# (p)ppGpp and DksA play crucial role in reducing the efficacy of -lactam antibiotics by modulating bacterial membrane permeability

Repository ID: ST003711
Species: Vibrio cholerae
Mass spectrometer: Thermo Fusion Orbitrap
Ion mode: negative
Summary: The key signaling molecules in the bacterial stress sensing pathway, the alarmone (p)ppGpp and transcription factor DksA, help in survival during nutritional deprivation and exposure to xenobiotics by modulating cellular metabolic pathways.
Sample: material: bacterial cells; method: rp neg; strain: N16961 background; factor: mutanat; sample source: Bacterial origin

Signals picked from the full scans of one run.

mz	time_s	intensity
342.9873	146	2.0e4
144.9233	146	1.9e4
333.0319	146	1.1e4
290.0652	146	1.0e4
238.0253	146	8.1e3
409.0140	146	8.1e3
140.0352	146	6.6e3
303.0182	146	4.1e3
327.9973	146	3.5e3
174.8871	146	3.5e3
341.0299	148	2.2e4
307.0554	148	1.3e4
331.0366	148	9.7e3
424.1364	148	8.5e3
410.9747	148	8.4e3
357.0428	148	7.2e3
608.0309	148	5.3e3
223.9021	148	5.2e3
523.9599	148	3.9e3
264.0280	148	3.8e3
94.9249	148	3.0e3
455.9724	150	3.2e4
359.0315	150	2.8e4
377.9561	150	2.7e4
360.9983	150	2.5e4
200.0565	150	2.4e4
341.0392	150	2.3e4
244.0595	150	1.9e4
383.9905	150	1.1e4
477.9543	150	1.0e4
152.0352	150	9.6e3
390.9931	150	8.4e3
371.9213	150	7.1e3
394.9462	150	5.5e3
427.9386	150	5.2e3
371.0056	150	4.6e3
545.9416	150	4.3e3
331.0786	150	4.0e3
262.0571	150	3.9e3
369.9243	152	2.8e4
403.9040	152	2.5e4
328.0401	152	2.0e4
404.9751	152	1.6e4
110.0246	152	1.5e4
301.0211	152	1.3e4
540.0435	152	1.3e4
369.0085	152	1.2e4
396.0274	152	1.2e4
327.0238	152	1.1e4
215.0197	152	1.0e4
333.0942	152	9.7e3
487.1319	152	8.6e3
385.9896	152	7.9e3
473.0741	152	7.3e3
472.9623	152	7.3e3
347.0265	152	6.6e3
427.0188	152	5.9e3
385.9987	152	4.8e3
401.0193	152	4.7e3
412.9750	152	4.6e3
373.0204	152	4.5e3
201.1132	152	3.9e3
278.0184	152	3.7e3
505.9546	152	3.3e3
289.1282	152	3.1e3
405.9010	154	2.1e4
173.9261	154	1.2e4
407.8981	154	8.1e3
190.0179	154	7.6e3
445.9435	154	7.1e3
94.9948	154	3.2e3
232.9446	154	3.0e3
123.0198	154	2.9e3
156.0301	154	2.1e3
91.0140	155	1.7e4
167.8366	155	5.0e3
169.8336	155	4.6e3
244.9856	155	3.1e3
90.9954	157	1.1e4
258.8191	157	6.3e3
262.9119	157	5.8e3
263.0709	157	4.5e3
291.8837	157	3.8e3
211.9145	159	5.7e3
228.9047	159	5.2e3
180.0526	159	4.9e3
234.8558	159	4.2e3
324.8590	159	3.8e3
396.8912	159	3.8e3
177.8447	161	4.7e3
403.8786	161	3.6e3
127.0763	161	2.8e3
248.8872	161	2.7e3
117.0191	162	3.6e4
228.9603	162	2.3e4
91.0116	162	1.2e4
210.9497	162	9.1e3
370.9980	162	6.7e3
207.9761	162	5.5e3
438.9854	162	5.4e3
321.0154	164	2.5e4
276.0177	164	2.3e4
90.9929	164	1.8e4
342.9974	164	1.4e4
217.1194	164	1.3e4
389.0029	164	1.0e4
278.0182	164	1.0e4
456.9904	164	6.7e3
410.9848	164	5.4e3
246.9653	164	3.8e3
95.0249	164	3.5e3
229.0831	164	3.5e3
247.8848	164	3.1e3
281.8539	164	3.0e3
324.9923	166	7.5e3
258.1461	166	6.0e3
141.0556	166	4.6e3
173.1182	166	4.6e3
203.8444	166	3.0e3
88.9879	168	1.2e4
148.0614	168	7.1e3
297.0859	168	6.9e3
76.0119	168	6.5e3
245.1145	168	6.3e3
177.0404	168	5.9e3
134.9878	168	5.0e3
327.8593	168	5.0e3
324.9428	168	4.7e3
511.7927	168	4.3e3
111.0086	168	3.6e3
387.8755	168	3.3e3
228.9635	168	3.2e3
136.8629	169	1.1e4
222.8299	169	5.2e3
144.9432	169	5.0e3
464.0984	169	4.2e3
188.8613	169	4.1e3
255.9220	169	3.4e3
342.8251	169	3.4e3
284.8383	169	3.3e3
200.0564	171	1.8e4
259.0010	171	5.7e3
404.1312	171	5.1e3
130.0330	171	4.9e3
181.9376	171	3.5e3
157.8629	171	3.3e3
303.8963	171	3.0e3
106.9435	171	2.6e3
174.0230	173	2.3e4
242.0106	173	1.6e4
209.9491	173	1.3e4
232.8588	173	7.3e3
91.2347	173	4.9e3
146.9319	173	4.6e3
153.8685	173	4.5e3
261.8133	173	3.8e3
216.9371	173	3.3e3
274.8590	173	2.8e3
241.8991	175	1.2e4
186.9295	175	5.9e3
224.8270	175	4.9e3
181.9471	175	4.3e3
350.9285	175	3.3e3
247.8925	175	3.2e3
212.8846	175	3.1e3
186.9339	175	3.1e3
325.9064	175	2.6e3
321.0495	177	2.7e4
279.0600	177	2.4e4
245.8949	177	1.8e4
325.0655	177	1.5e4
239.0674	177	1.1e4
325.9013	177	8.7e3
170.8707	177	8.6e3
342.0557	177	7.9e3
355.9951	177	7.4e3
172.8678	177	6.0e3
361.8724	177	5.1e3
196.9437	177	4.5e3
246.8645	177	4.4e3
214.8800	178	3.6e4
103.0399	178	1.4e4
143.0712	178	1.1e4
201.0381	178	9.4e3
205.0354	178	8.8e3
315.0368	178	5.9e3
377.9771	178	5.3e3
263.8558	178	3.7e3
595.6638	178	3.6e3
161.8756	178	3.5e3
152.9253	178	2.7e3
91.0143	180	1.4e4
162.9823	180	1.2e4
347.0475	180	9.9e3
118.9923	180	7.1e3
169.0869	180	4.3e3
194.8557	180	3.9e3
117.0192	182	3.0e4
252.9968	182	1.8e4
215.8869	182	1.7e4
261.8925	182	1.3e4
350.0761	182	1.0e4
253.8608	182	9.5e3
281.9501	182	9.3e3
235.9446	182	8.1e3
217.8840	182	7.6e3
263.8896	182	7.5e3
225.9157	182	6.4e3
311.8750	182	6.3e3
90.7736	182	4.1e3
369.8611	182	3.2e3
633.1272	184	2.1e4
320.9039	184	7.8e3
162.0420	184	7.6e3
251.8637	184	6.7e3
376.0666	184	5.9e3
655.1090	184	5.6e3
334.8803	184	4.7e3
327.8774	184	3.9e3
244.8847	184	2.8e3
385.8739	184	2.8e3
117.9285	185	3.7e4
102.0195	185	2.5e4
90.7728	185	8.6e3
91.2350	185	8.3e3
286.9085	185	5.8e3
263.9555	185	5.5e3
369.8438	185	3.6e3
140.0352	185	3.6e3
159.8867	185	3.4e3
437.8315	185	3.3e3
343.9062	185	3.3e3
456.8787	185	3.2e3
250.1450	185	2.8e3
416.8469	187	7.4e3
246.0620	187	6.4e3
136.8927	187	4.5e3
182.9547	187	3.3e3
511.7926	187	3.3e3
171.0063	187	2.8e3
345.8939	187	2.5e3
161.0454	189	1.7e4
218.0493	189	1.6e4
159.8785	189	6.4e3
196.9439	189	5.3e3
387.8757	189	3.3e3
438.8738	189	3.2e3
115.0399	191	2.7e4
146.9232	191	2.6e4
388.8914	191	7.3e3
114.9896	191	6.6e3
225.9267	191	6.4e3
403.8787	191	5.9e3
237.9078	191	5.6e3
135.0310	191	5.6e3
195.8552	191	5.1e3
126.8808	191	4.8e3
88.0120	191	4.2e3
278.8535	191	3.3e3
85.0293	191	3.1e3
188.9420	191	2.8e3
296.9476	191	2.7e3
371.9011	192	2.5e4
326.9036	192	1.4e4
337.0444	192	1.1e4
91.0136	192	1.0e4
511.8528	192	5.5e3
199.0724	192	4.7e3
367.9067	192	4.6e3
420.8689	192	3.4e3
164.8954	192	2.5e3
324.8463	192	2.4e3
213.1245	194	8.8e3
167.8366	194	7.1e3
492.8057	194	6.2e3
311.0999	194	5.1e3
214.8925	194	4.5e3
240.9288	194	4.4e3
190.8883	194	3.9e3
297.8618	194	3.8e3
232.9445	194	3.8e3
172.0978	194	3.2e3
195.8108	196	3.4e4
199.8050	196	1.7e4
163.8468	196	8.1e3
307.8959	196	5.2e3
395.9088	196	5.1e3
283.9134	196	4.9e3
330.8994	196	4.1e3
158.8466	196	4.1e3
342.8250	196	3.8e3
226.9956	196	3.5e3
191.9313	196	3.4e3
281.8540	196	3.2e3
125.8730	198	1.9e4
127.0148	198	1.9e4
209.8338	198	1.8e4
307.8906	198	1.5e4
127.8701	198	1.3e4
91.0115	198	1.1e4
365.8839	198	9.0e3
439.8886	198	8.2e3
392.8684	198	6.3e3
220.8452	198	4.4e3
164.0352	198	4.2e3
507.8761	198	4.2e3
475.8375	198	3.8e3
160.8926	198	3.7e3
228.9635	198	3.5e3
151.0399	198	3.3e3
379.8211	198	3.1e3
218.9704	198	2.3e3
221.8425	200	3.4e4
125.0355	200	1.5e4
90.9949	200	1.0e4
189.8706	200	8.4e3
324.8809	200	8.0e3
163.9287	200	6.4e3
370.8864	200	5.6e3
153.8998	200	4.5e3
170.9437	200	4.4e3
257.9185	200	3.2e3
311.8520	200	2.7e3
250.9211	200	2.5e3
258.9161	201	1.8e4
91.0120	201	1.0e4
488.8288	201	7.1e3
292.8701	201	4.5e3
183.9131	201	4.2e3
156.8947	201	4.1e3
118.9323	201	3.4e3
112.0402	201	2.5e3
267.8481	203	3.2e4
275.9062	203	1.0e4
136.8629	203	9.1e3
175.9594	203	8.9e3
213.0381	203	8.9e3
269.8452	203	5.9e3
387.1147	203	4.7e3
161.8756	203	4.1e3
595.6637	203	3.8e3
325.9064	203	3.5e3
266.8510	203	3.2e3
265.8901	203	3.1e3
359.8711	203	2.4e3
411.8813	205	5.9e3
223.9018	205	4.4e3
112.0038	205	3.4e3
574.7598	205	3.2e3
377.0056	205	2.9e3
310.9312	207	1.4e4
277.8769	207	1.0e4
98.0245	207	9.5e3
421.8837	207	8.2e3
114.9895	207	4.9e3
357.8730	207	4.6e3
159.9863	207	4.1e3
456.8786	207	4.1e3
165.8943	207	4.0e3
259.0938	207	4.0e3
235.9605	207	2.7e3
247.9238	207	2.5e3
455.8632	207	2.3e3
164.9272	208	1.7e4
90.9940	208	1.2e4
223.8395	208	7.4e3
92.9278	208	5.6e3
248.8872	208	4.2e3
340.9933	208	3.2e3
410.8124	208	3.1e3
242.9437	210	3.5e4
353.8961	210	1.8e4
277.0865	210	6.0e3
143.8650	210	5.6e3
469.9130	210	4.4e3
365.8889	210	4.3e3
203.8444	210	4.3e3
433.8368	210	4.2e3
316.8747	210	3.4e3
433.8723	210	2.8e3
231.9436	212	6.1e3
199.8868	212	4.7e3
389.0791	212	3.7e3
617.2262	212	3.5e3
437.8487	212	3.0e3
121.9045	212	2.8e3
367.0621	214	3.6e4
340.0432	214	1.5e4
418.0595	214	1.4e4
318.0612	214	9.8e3
460.8559	214	5.4e3
343.8674	214	4.7e3
435.0499	214	4.5e3
94.9249	214	4.0e3
332.9220	214	3.8e3
118.9323	214	3.1e3
91.0142	215	2.0e4
188.0564	215	1.2e4
170.0458	215	1.1e4
306.9193	215	7.4e3
